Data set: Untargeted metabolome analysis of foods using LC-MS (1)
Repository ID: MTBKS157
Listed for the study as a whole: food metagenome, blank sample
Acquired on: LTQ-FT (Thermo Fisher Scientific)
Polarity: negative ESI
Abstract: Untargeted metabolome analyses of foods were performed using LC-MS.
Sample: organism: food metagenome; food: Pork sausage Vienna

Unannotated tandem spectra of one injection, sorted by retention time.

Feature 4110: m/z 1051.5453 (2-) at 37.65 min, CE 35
929.651  6
938.613  49
947.532  100
1033.631  64

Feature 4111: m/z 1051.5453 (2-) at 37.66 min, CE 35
938.952  25
939.655  11
948.095  100
1033.881  27
1034.490  27

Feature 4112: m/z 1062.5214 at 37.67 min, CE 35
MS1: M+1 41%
913.460  11
930.399  11
958.634  11
1027.571  21
1044.481  100
1045.567  4

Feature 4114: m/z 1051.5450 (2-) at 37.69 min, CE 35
929.810  6
938.746  47
947.746  100
1033.774  51
1034.632  4

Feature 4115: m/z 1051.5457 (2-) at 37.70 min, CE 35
938.549  42
947.548  100
1033.542  53

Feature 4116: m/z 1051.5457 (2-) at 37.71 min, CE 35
938.917  28
939.565  20
947.926  100
948.576  32
1034.153  73
1035.029  6

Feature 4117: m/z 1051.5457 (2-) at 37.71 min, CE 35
930.575  5
938.894  10
939.755  48
948.008  40
948.739  100
1034.601  72
1035.620  5

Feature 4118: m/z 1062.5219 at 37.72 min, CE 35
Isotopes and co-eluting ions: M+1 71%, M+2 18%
913.631  11
930.399  6
947.564  4
958.542  6
1027.507  16
1044.473  100

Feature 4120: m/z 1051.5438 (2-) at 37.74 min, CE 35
929.895  4
938.780  39
947.784  100
1033.457  26
1034.140  31

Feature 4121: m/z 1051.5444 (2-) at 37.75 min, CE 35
929.558  4
938.515  44
947.547  100
948.161  5
1033.469  56
1034.187  12

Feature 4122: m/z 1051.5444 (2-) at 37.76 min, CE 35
939.013  32
939.682  14
948.126  100
1034.177  50

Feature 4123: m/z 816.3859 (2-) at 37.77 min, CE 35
658.266  13
658.961  5
671.384  9
685.576  4
713.392  9
722.644  100
797.299  6
798.417  17
799.099  9
800.427  10
807.736  14

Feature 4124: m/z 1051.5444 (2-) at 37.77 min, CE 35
930.519  4
938.912  15
939.665  44
947.966  36
948.730  100
1034.492  61
1035.107  26

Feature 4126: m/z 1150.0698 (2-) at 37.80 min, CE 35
936.275  13
1030.554  97
1031.526  31
1036.263  41
1045.287  69
1110.007  12
1123.216  13
1128.239  13
1132.023  100
1132.670  51
1189.548  27
1233.518  90
1234.667  33
1268.725  13

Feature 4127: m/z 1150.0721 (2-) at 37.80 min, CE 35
1027.334  11
1030.581  40
1031.582  32
1036.325  28
1045.358  40
1046.093  14
1119.594  13
1123.507  10
1132.345  100
1133.058  28
1189.525  10
1190.679  11
1233.524  42
1234.529  34

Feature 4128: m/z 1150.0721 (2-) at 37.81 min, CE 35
820.373  13
991.424  9
1000.625  8
1012.363  18
1027.153  12
1030.494  48
1035.972  30
1045.109  44
1110.096  10
1128.037  11
1131.990  100
1189.664  19
1233.527  77
1268.665  12

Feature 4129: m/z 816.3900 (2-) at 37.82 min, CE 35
649.632  9
658.417  25
666.831  7
671.414  21
685.433  10
713.548  18
722.418  100
723.080  45
785.811  8
797.424  9
798.529  53
800.193  10
801.400  7
807.545  42

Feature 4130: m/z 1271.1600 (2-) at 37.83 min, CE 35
602.301  11
731.610  7
1189.584  26
1190.487  8
1208.610  8
1222.438  7
1232.974  9
1233.642  45
1234.614  30
1240.630  19
1243.885  8
1247.060  10
1250.420  6
1252.955  100

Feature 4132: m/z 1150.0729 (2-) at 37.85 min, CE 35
936.291  16
1030.541  78
1031.605  37
1036.042  25
1036.655  15
1045.039  52
1045.677  25
1119.375  43
1123.359  22
1132.014  100
1132.616  72
1189.558  27
1233.499  93
1234.543  33

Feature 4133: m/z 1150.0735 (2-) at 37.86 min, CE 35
820.499  11
936.221  10
1012.647  9
1030.505  82
1031.629  9
1036.107  19
1045.087  29
1109.960  14
1119.083  20
1128.082  14
1132.065  100
1189.549  27
1233.516  88
1268.564  12

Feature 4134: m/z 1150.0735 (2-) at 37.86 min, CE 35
1027.392  13
1030.510  55
1031.566  43
1036.425  54
1045.416  60
1119.397  19
1128.666  17
1132.440  100
1133.194  29
1189.569  14
1190.497  15
1233.520  50
1234.590  45
1235.562  12

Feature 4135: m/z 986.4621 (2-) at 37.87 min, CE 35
789.098  14
798.076  21
807.007  14
864.133  4
897.995  5
911.968  6
920.181  8
955.876  6
959.875  7
963.035  5
964.392  7
968.757  100
969.576  26
1146.643  6

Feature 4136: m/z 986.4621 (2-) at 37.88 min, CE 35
789.663  5
797.998  20
807.117  17
815.805  7
826.302  4
920.628  7
959.760  7
962.989  6
968.399  35
969.203  100
970.213  10
977.569  6
1146.660  5
1468.695  5

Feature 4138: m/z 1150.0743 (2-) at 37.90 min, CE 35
936.077  19
1027.181  20
1030.557  89
1031.639  22
1035.932  24
1045.438  58
1110.285  27
1119.144  20
1132.021  71
1132.658  78
1189.596  26
1233.630  100
1234.608  26
1268.419  26

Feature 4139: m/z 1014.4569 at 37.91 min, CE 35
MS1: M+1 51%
522.172  4
558.220  13
752.542  4
770.497  12
881.355  18
899.574  42
996.381  100

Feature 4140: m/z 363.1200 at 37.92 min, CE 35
138.037  6
257.157  7
345.194  100

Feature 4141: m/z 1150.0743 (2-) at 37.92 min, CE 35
927.170  27
1000.726  13
1012.517  20
1030.702  98
1045.036  59
1045.728  11
1110.084  25
1113.410  14
1119.223  39
1123.031  30
1131.928  100
1189.450  26
1215.572  17
1233.488  79

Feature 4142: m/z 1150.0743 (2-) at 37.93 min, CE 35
936.523  16
994.595  16
1030.486  51
1031.501  42
1036.950  73
1045.418  51
1119.270  38
1123.685  29
1132.434  100
1133.182  44
1233.721  68
1234.669  51
1235.755  26
1251.537  27

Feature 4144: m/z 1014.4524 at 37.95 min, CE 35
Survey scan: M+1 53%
522.242  6
558.304  5
655.400  8
752.431  5
770.366  12
881.490  26
898.222  7
899.598  36
996.387  100

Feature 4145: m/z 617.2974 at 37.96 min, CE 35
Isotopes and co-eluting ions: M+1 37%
409.303  8
599.322  100

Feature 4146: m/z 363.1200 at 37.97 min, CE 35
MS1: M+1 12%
257.195  7
345.099  100

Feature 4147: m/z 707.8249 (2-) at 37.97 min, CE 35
610.649  10
641.476  10
662.357  24
671.130  71
677.091  81
678.220  12
684.149  40
685.778  100
686.517  69
689.447  14
690.267  23
692.861  78
693.514  22
699.280  43

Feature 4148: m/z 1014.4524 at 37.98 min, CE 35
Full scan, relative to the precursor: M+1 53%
515.705  7
576.566  6
737.077  5
770.385  7
880.051  8
882.429  15
899.460  12
900.410  73
971.820  8
990.657  5
996.431  11
997.518  100
999.659  5
1000.854  5

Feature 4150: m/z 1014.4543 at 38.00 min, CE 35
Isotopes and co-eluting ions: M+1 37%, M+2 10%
522.437  4
523.512  5
770.479  4
880.481  4
881.543  20
898.382  6
899.626  36
978.320  5
991.210  5
996.442  100
997.374  7

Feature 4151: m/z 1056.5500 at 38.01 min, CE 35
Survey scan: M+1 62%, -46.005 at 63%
905.884  9
1011.069  11
1019.150  10
1020.246  6
1022.375  24
1025.181  6
1026.083  100
1032.887  6
1033.980  25
1038.407  18
1039.518  25
1041.038  84
1041.847  10

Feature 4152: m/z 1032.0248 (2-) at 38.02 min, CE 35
822.095  6
992.319  16
1001.121  22
1005.735  32
1010.119  7
1013.984  46
1014.595  100
1495.807  4

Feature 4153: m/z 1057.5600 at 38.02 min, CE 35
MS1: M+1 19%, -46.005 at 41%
443.443  35
594.292  69
857.358  30
875.493  33
967.029  34
975.960  25
999.722  26
1011.955  48
1026.856  62
1027.627  52
1033.319  43
1035.545  100
1039.245  48
1041.617  51

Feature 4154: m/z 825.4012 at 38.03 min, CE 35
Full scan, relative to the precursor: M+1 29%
692.234  6
721.315  4
763.417  13
781.515  39
795.460  8
806.185  5
807.321  100
808.250  7
816.196  5

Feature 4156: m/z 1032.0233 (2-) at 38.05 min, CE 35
983.801  4
992.260  14
1001.201  24
1005.504  14
1006.143  6
1014.300  100
1015.212  9
1477.784  4
1980.498  5

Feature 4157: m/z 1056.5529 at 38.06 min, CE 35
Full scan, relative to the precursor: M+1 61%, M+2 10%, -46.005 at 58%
465.329  11
905.969  13
974.608  16
1000.987  13
1004.148  12
1011.185  7
1016.185  9
1019.301  9
1022.260  8
1024.384  6
1025.811  29
1029.643  14
1036.040  6
1041.120  100

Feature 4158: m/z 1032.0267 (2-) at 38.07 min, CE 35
991.949  13
1001.102  21
1005.613  12
1010.051  5
1014.131  100
1989.613  11

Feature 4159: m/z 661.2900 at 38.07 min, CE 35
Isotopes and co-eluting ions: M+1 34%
483.332  17
599.329  34
617.392  100
642.445  8
643.419  20

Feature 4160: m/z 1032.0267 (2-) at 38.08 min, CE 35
822.563  11
984.181  11
992.434  11
993.189  11
1001.849  45
1002.647  6
1006.034  20
1006.702  9
1010.401  5
1014.483  100
1015.200  88
1496.721  6
1987.710  8

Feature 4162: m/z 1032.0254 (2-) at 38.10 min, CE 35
830.890  7
941.360  4
965.780  5
983.896  4
992.164  16
1001.342  25
1005.363  8
1005.966  12
1014.327  100
1015.195  8

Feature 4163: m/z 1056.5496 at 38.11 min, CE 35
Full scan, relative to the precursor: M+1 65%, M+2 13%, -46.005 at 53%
806.788  22
907.800  19
1004.578  19
1006.072  25
1013.457  24
1016.217  28
1020.146  23
1025.275  35
1026.531  70
1036.138  20
1038.283  60
1039.213  21
1041.179  100
1041.782  52

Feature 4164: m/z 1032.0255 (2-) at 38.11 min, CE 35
822.041  6
983.535  4
992.105  25
1001.139  28
1005.539  22
1009.991  10
1013.947  100
1014.602  36
1495.595  4

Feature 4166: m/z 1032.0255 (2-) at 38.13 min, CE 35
992.590  15
1001.787  25
1005.931  15
1006.672  5
1010.610  9
1014.761  100
1015.816  4
1951.474  8

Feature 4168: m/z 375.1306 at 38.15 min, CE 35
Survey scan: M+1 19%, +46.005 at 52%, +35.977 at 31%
255.056  100

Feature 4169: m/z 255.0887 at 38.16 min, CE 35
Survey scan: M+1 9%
212.185  100
240.119  17

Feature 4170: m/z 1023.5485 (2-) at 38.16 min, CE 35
884.756  5
948.800  6
970.839  12
979.816  50
992.851  25
1001.773  100

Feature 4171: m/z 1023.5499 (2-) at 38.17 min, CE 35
948.500  5
970.552  8
979.631  28
992.530  6
1001.626  68
1976.424  100

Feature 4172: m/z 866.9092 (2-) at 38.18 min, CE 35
671.439  16
709.120  20
722.436  100
723.111  39
751.097  41
786.487  30
800.342  28
835.977  27
836.590  23
844.934  34
845.585  43
848.879  17
849.533  31
858.469  14

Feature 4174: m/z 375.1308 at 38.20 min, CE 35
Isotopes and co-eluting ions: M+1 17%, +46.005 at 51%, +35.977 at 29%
255.078  100

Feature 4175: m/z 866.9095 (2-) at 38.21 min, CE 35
658.410  13
671.413  21
713.531  19
722.611  100
723.469  16
751.230  38
786.539  28
800.427  26
836.227  30
845.162  46
846.047  16
849.256  24
858.154  22
915.492  16

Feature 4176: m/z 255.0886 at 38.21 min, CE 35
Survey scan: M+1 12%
212.044  100
240.091  20

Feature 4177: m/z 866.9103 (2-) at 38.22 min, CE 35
443.281  11
671.387  20
713.728  15
722.647  100
742.419  11
750.934  18
786.491  29
800.420  22
836.175  35
844.950  28
845.577  18
848.888  21
849.577  10
915.524  14

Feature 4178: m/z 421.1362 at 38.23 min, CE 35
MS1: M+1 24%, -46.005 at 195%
255.157  15
375.230  100

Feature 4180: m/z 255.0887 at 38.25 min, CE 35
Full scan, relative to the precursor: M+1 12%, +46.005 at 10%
212.074  100
240.177  16

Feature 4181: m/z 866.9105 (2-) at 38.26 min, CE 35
443.366  29
658.618  30
671.420  37
713.683  34
722.439  100
723.133  94
751.191  38
786.561  46
800.391  47
836.123  40
836.950  21
845.235  80
848.991  61
858.007  23

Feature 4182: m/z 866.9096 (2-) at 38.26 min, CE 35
443.286  14
671.414  19
713.509  22
722.447  100
723.052  48
751.130  34
786.477  27
800.336  26
801.561  11
836.091  34
844.943  42
845.684  19
848.978  18
849.646  17

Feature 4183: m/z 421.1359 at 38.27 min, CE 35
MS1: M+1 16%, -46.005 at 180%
255.094  13
375.236  100

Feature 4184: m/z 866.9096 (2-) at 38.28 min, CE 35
671.508  28
713.782  18
722.704  100
723.646  31
751.400  43
786.410  24
787.509  17
800.411  20
836.198  42
845.288  44
846.186  18
849.242  24
850.044  26
858.110  36

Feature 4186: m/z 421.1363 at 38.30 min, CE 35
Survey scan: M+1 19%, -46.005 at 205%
255.123  15
375.257  100
403.097  5

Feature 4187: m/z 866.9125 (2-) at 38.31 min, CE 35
658.388  14
671.466  18
713.535  16
722.731  100
723.591  17
751.122  20
752.105  7
786.461  23
800.440  21
836.161  28
845.015  21
845.787  25
849.262  28
915.382  19

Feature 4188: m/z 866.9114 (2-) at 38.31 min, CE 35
671.439  33
672.491  15
713.681  22
722.384  52
723.138  100
786.453  28
800.323  33
836.436  58
845.322  49
846.220  51
849.679  15
850.494  20
858.186  44
915.483  16

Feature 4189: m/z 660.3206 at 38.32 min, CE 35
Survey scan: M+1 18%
467.278  13
511.401  16
598.407  9
616.152  5
625.795  4
642.370  100

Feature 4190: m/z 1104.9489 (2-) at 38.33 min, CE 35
926.435  15
927.068  15
934.615  14
935.257  16
943.472  42
959.480  38
968.773  16
1031.567  70
1040.489  23
1041.096  18
1069.554  18
1078.298  18
1086.929  100
1087.562  63

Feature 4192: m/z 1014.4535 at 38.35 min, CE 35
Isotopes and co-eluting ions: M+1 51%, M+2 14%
522.325  7
558.297  5
770.461  8
863.705  4
880.902  7
881.609  19
899.046  12
899.671  25
983.616  5
992.113  5
995.552  4
996.531  100

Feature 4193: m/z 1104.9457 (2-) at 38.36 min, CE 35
926.251  15
933.786  10
934.688  15
942.555  14
943.611  28
952.289  15
959.526  19
968.309  22
1022.564  16
1031.628  38
1040.425  9
1078.562  24
1086.481  16
1087.262  100

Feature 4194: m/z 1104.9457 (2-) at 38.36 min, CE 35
911.436  9
917.501  19
926.515  20
934.537  16
935.545  9
952.615  8
959.464  15
968.453  14
1022.902  10
1031.514  33
1040.465  12
1082.818  18
1086.909  100
1087.565  10

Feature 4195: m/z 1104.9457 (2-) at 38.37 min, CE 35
927.237  12
934.781  19
935.801  15
943.818  21
944.630  13
953.200  20
959.744  19
960.386  13
969.164  16
1032.109  33
1040.973  23
1078.655  21
1087.432  100
1088.154  43

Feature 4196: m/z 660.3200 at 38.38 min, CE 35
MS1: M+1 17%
511.310  19
529.505  4
556.815  5
569.978  4
571.580  8
598.287  19
629.606  18
638.457  5
642.355  100

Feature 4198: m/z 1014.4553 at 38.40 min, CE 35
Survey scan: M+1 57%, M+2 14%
522.396  4
752.436  4
770.459  11
881.534  25
898.712  13
899.551  28
923.878  4
978.414  6
995.658  12
996.485  100

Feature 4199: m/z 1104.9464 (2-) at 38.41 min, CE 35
926.246  10
943.267  15
943.919  20
959.428  19
969.123  9
1022.724  11
1031.456  24
1040.474  13
1041.109  13
1077.918  19
1078.575  12
1086.304  11
1087.180  100
1088.129  11

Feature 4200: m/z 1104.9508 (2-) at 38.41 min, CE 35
925.365  16
934.588  13
942.584  12
943.398  34
952.620  19
959.274  25
968.599  29
1031.511  22
1040.613  12
1060.990  12
1078.075  45
1086.829  100
1087.542  11
1947.440  28

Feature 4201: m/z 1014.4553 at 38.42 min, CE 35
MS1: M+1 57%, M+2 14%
559.420  8
771.442  8
881.280  16
882.645  21
899.499  24
900.422  58
953.302  5
971.519  10
974.695  7
979.538  9
984.293  8
996.901  100
997.553  93
998.510  7

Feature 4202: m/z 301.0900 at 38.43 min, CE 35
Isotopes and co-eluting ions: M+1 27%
123.930  22
138.938  100

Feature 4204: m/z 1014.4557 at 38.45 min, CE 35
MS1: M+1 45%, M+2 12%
523.208  7
558.416  7
764.008  6
770.440  17
881.408  23
898.363  7
899.462  56
978.573  6
995.809  16
996.438  100
997.488  14

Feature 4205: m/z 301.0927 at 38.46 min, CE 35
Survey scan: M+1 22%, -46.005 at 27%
123.943  22
139.029  100

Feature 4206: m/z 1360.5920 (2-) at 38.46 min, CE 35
685.294  5
1149.197  9
1257.532  5
1258.154  6
1266.527  5
1285.637  4
1325.834  8
1333.895  21
1334.749  31
1336.601  5
1342.963  100
1343.589  21

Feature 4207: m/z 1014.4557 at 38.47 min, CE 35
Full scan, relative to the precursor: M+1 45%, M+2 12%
881.366  6
882.362  14
899.573  18
900.504  30
979.859  7
993.270  4
996.467  16
997.415  100

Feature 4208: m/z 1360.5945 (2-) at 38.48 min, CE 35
1198.412  5
1248.810  5
1257.543  12
1267.255  4
1326.089  10
1333.597  6
1334.216  47
1336.699  5
1338.206  6
1342.891  100
1343.752  9
1990.802  20
1999.667  6

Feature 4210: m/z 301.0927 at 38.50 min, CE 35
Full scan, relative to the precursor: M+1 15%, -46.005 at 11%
124.033  21
138.965  100

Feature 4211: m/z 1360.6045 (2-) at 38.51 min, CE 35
667.142  4
685.278  6
1248.995  4
1257.704  9
1316.932  4
1325.622  18
1330.812  4
1333.959  23
1334.776  30
1335.867  7
1342.844  100
1343.574  60
1345.283  5

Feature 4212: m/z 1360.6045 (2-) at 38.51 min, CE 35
685.545  4
1249.354  5
1258.052  14
1266.999  14
1325.939  11
1334.159  39
1335.116  21
1335.925  5
1342.922  87
1343.697  100
1345.995  5

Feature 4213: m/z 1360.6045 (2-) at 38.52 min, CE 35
637.257  4
1026.306  5
1156.686  4
1224.644  5
1257.892  20
1275.506  6
1317.268  5
1330.110  8
1334.107  45
1342.854  100
1343.549  10
1345.209  14
1575.595  7
1999.725  13

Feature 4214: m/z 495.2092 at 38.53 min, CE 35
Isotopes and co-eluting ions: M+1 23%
435.213  10
447.348  8
465.267  100
477.259  50

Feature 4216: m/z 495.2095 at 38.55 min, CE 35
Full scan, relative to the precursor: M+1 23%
435.211  10
447.353  10
465.309  100
477.276  39

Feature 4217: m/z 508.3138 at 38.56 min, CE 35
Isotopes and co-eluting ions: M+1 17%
214.219  13
266.292  6
310.163  5
393.279  100
472.080  5

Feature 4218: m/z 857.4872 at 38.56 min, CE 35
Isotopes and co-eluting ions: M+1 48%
251.237  4
560.410  47
623.603  4
736.447  7
770.479  5
809.685  7
827.546  100
839.530  21

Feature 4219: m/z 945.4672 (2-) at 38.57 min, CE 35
729.360  8
730.118  5
738.799  6
793.938  11
794.671  5
803.122  18
859.832  6
868.861  6
893.358  8
927.712  100
928.594  7
